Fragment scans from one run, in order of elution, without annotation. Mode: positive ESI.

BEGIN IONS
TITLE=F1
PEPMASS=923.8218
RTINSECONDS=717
742.102 4
649.952 4
641.509 5
474.923 5
448.951 5
447.901 12
430.914 14
404.905 5
380.909 5
379.914 5
378.943 5
362.928 25
348.985 4
339.978 4
336.849 5
312.034 8
311.922 5
311.846 5
311.016 6
294.937 11
280.900 5
270.972 7
244.965 7
243.936 14
227.950 7
226.952 100
216.916 4
158.961 16
END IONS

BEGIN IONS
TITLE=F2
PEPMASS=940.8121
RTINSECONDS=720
657.496 6
634.839 4
528.867 5
498.897 12
479.202 4
474.944 5
466.922 6
463.202 5
430.916 20
379.914 5
363.927 5
362.927 28
327.237 6
325.227 4
298.020 4
294.925 7
270.978 14
257.949 5
255.958 4
227.920 6
226.947 100
200.954 7
158.970 21
END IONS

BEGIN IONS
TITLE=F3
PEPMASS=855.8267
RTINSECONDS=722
515.887 3
473.964 3
447.898 6
430.921 6
430.889 8
379.897 11
363.941 4
362.924 14
362.874 4
352.897 4
322.976 4
312.028 7
311.915 5
270.974 8
244.979 5
243.941 15
228.946 4
226.950 100
226.853 3
225.923 3
200.951 12
158.954 8
END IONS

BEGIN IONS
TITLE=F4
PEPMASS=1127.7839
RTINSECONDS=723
836.385 5
814.795 6
770.846 5
719.859 7
702.867 5
654.951 6
651.818 10
583.880 16
566.888 6
516.921 5
515.883 6
498.917 7
474.939 6
447.907 18
447.855 9
430.905 18
379.925 5
373.125 5
362.914 20
311.954 5
294.945 8
270.975 5
256.959 7
244.973 5
226.951 100
190.950 6
162.024 5
158.962 15
END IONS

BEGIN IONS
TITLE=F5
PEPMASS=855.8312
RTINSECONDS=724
809.583 5
784.571 5
650.832 4
449.924 5
447.907 13
430.920 19
384.049 5
379.925 4
362.924 15
336.914 4
312.936 5
312.044 7
311.917 8
310.930 5
296.946 5
270.975 8
256.962 5
245.038 4
244.975 9
243.935 13
226.951 100
226.902 10
216.926 8
200.949 8
200.922 9
176.059 5
158.959 20
134.996 7
END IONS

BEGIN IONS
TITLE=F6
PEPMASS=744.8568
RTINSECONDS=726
540.892 12
474.947 8
472.909 10
472.872 8
430.911 5
406.951 10
404.969 6
404.917 36
362.931 9
336.987 6
336.928 80
336.852 7
294.930 11
272.968 8
270.973 51
269.974 8
268.932 6
243.942 7
226.950 32
226.912 14
226.885 5
200.953 100
184.073 10
184.028 5
162.044 5
158.974 6
135.000 11
107.963 5
END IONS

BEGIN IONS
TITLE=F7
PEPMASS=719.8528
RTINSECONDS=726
530.828 5
516.949 7
379.906 6
378.899 9
362.935 10
312.959 9
312.037 5
311.936 8
310.919 9
294.939 7
270.976 11
244.982 13
244.950 5
243.942 40
227.958 6
226.952 100
226.870 6
216.902 5
212.050 7
200.952 23
184.080 7
175.035 10
174.963 12
158.966 19
107.962 10
END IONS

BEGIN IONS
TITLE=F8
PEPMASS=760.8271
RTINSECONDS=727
428.139 4
422.899 5
421.904 8
420.892 6
362.918 9
357.135 5
354.892 6
352.964 4
352.904 14
336.930 8
294.940 7
293.864 4
289.040 5
286.912 6
285.933 6
270.973 11
226.953 100
218.918 18
216.923 45
214.992 4
200.954 30
184.075 39
175.931 5
158.963 28
135.002 12
END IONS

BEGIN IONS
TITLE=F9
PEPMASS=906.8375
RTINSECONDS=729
835.693 3
777.602 3
776.620 4
776.576 3
746.916 3
652.620 4
566.901 4
498.901 9
431.931 3
430.914 26
404.884 3
379.924 5
362.925 29
353.929 3
294.938 15
294.873 3
270.982 3
243.941 4
228.960 5
227.958 8
226.952 100
226.910 6
204.962 3
200.959 4
175.942 3
158.956 12
148.107 3
134.999 3
END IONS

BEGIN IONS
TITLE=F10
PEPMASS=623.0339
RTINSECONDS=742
623.025 86
602.009 8
558.013 42
557.929 7
541.009 19
540.967 14
540.006 100
478.983 10
477.990 52
475.989 20
457.979 8
455.991 27
416.959 7
415.972 20
413.968 24
395.963 11
393.968 34
353.947 9
352.942 7
351.965 9
351.929 8
331.946 13
289.939 8
289.913 7
287.941 9
216.938 7
144.003 6
125.989 7
END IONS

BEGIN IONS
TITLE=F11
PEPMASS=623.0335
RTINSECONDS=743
623.031 95
602.024 6
559.023 5
558.013 46
541.008 11
540.007 100
539.906 7
493.970 5
479.002 7
477.990 43
475.989 30
457.978 11
455.988 28
415.976 21
413.975 17
393.970 29
393.926 7
371.976 5
353.954 8
351.958 12
331.951 10
309.948 6
291.942 5
287.945 7
269.929 7
248.979 6
247.931 5
204.969 8
END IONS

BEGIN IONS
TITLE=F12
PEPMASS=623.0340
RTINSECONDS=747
623.028 84
559.002 5
558.014 23
541.020 9
540.986 8
540.007 100
479.002 4
478.966 4
477.987 37
475.994 19
457.984 7
457.955 5
455.984 15
416.977 6
415.971 15
413.976 14
411.984 5
395.966 5
393.972 19
373.962 6
353.955 8
352.943 6
351.952 10
331.953 14
291.941 4
289.940 9
287.950 4
266.928 5
END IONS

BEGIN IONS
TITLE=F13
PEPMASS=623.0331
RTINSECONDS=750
623.032 86
559.028 5
558.013 30
541.014 14
540.004 100
478.990 5
477.984 33
475.992 25
457.978 6
455.986 15
416.968 5
415.971 16
413.974 22
395.964 5
393.967 19
391.984 4
353.959 6
352.949 4
351.959 8
349.958 4
331.952 14
329.962 5
291.936 6
290.928 4
289.942 7
287.946 5
269.938 4
204.970 4
END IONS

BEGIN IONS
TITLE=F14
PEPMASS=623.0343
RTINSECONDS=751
623.032 84
559.022 4
558.017 33
541.011 11
540.005 100
495.994 4
478.976 5
477.988 37
475.996 26
457.985 6
455.986 22
416.962 5
415.974 17
413.974 11
395.976 7
393.967 29
373.966 8
353.954 6
351.960 12
333.949 5
331.949 11
291.933 4
289.943 10
287.941 6
269.939 4
248.981 5
204.974 4
125.988 5
END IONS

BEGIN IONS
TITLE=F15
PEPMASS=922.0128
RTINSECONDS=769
922.009 100
749.939 4
644.006 4
545.846 3
214.905 4
176.069 3
175.033 4
END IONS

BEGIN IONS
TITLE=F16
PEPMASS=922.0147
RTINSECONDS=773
922.020 100
677.964 4
644.004 4
447.959 3
320.940 3
302.160 4
301.134 7
END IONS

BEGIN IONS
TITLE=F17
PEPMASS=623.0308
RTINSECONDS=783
623.032 100
559.006 4
558.019 36
541.009 13
540.006 99
478.991 4
477.990 36
475.995 22
457.982 8
455.985 21
415.970 14
413.976 15
395.970 5
393.968 21
391.970 4
353.953 6
351.957 9
349.964 5
333.943 4
331.952 9
329.956 4
311.944 4
309.952 6
291.935 4
290.928 4
289.943 7
287.946 4
125.991 4
END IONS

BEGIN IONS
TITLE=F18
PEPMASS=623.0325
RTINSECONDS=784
623.033 82
559.018 5
558.017 32
541.009 11
540.004 100
478.980 4
477.990 34
475.992 18
457.984 6
455.989 19
416.964 4
415.970 11
413.977 14
395.964 5
393.970 23
373.965 4
353.952 4
352.938 4
351.960 8
331.952 14
329.950 5
291.937 5
290.927 5
289.942 10
287.942 4
274.930 4
269.934 6
204.969 4
END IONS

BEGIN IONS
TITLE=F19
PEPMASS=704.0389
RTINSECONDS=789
645.038 13
645.003 9
644.011 100
602.030 12
530.168 5
END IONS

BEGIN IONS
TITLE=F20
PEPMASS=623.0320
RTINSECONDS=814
623.032 96
559.018 5
558.015 34
541.010 13
540.005 100
478.983 5
477.987 36
475.994 22
457.982 7
455.987 21
416.955 5
415.971 16
413.975 15
395.960 6
393.969 22
393.911 4
373.961 6
353.954 6
352.943 5
351.959 11
331.950 12
329.960 4
291.933 4
289.945 5
287.947 5
274.929 4
269.934 5
204.973 4
END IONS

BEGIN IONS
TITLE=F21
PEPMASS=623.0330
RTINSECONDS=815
623.031 100
559.021 4
558.016 35
541.008 11
540.005 98
478.978 7
477.988 38
475.993 19
457.979 6
455.984 20
416.958 4
415.971 13
413.975 14
395.968 4
393.969 25
373.963 3
353.952 7
351.963 9
333.949 3
331.953 9
329.958 5
309.954 3
291.936 3
289.942 6
287.947 4
269.936 3
248.981 3
245.936 4
END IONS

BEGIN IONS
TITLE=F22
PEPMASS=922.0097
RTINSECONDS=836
922.013 100
789.982 3
524.068 3
389.898 3
END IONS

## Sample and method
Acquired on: maXis
Method: positive mode LC-MS/MS, maXis
Run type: blank
Study: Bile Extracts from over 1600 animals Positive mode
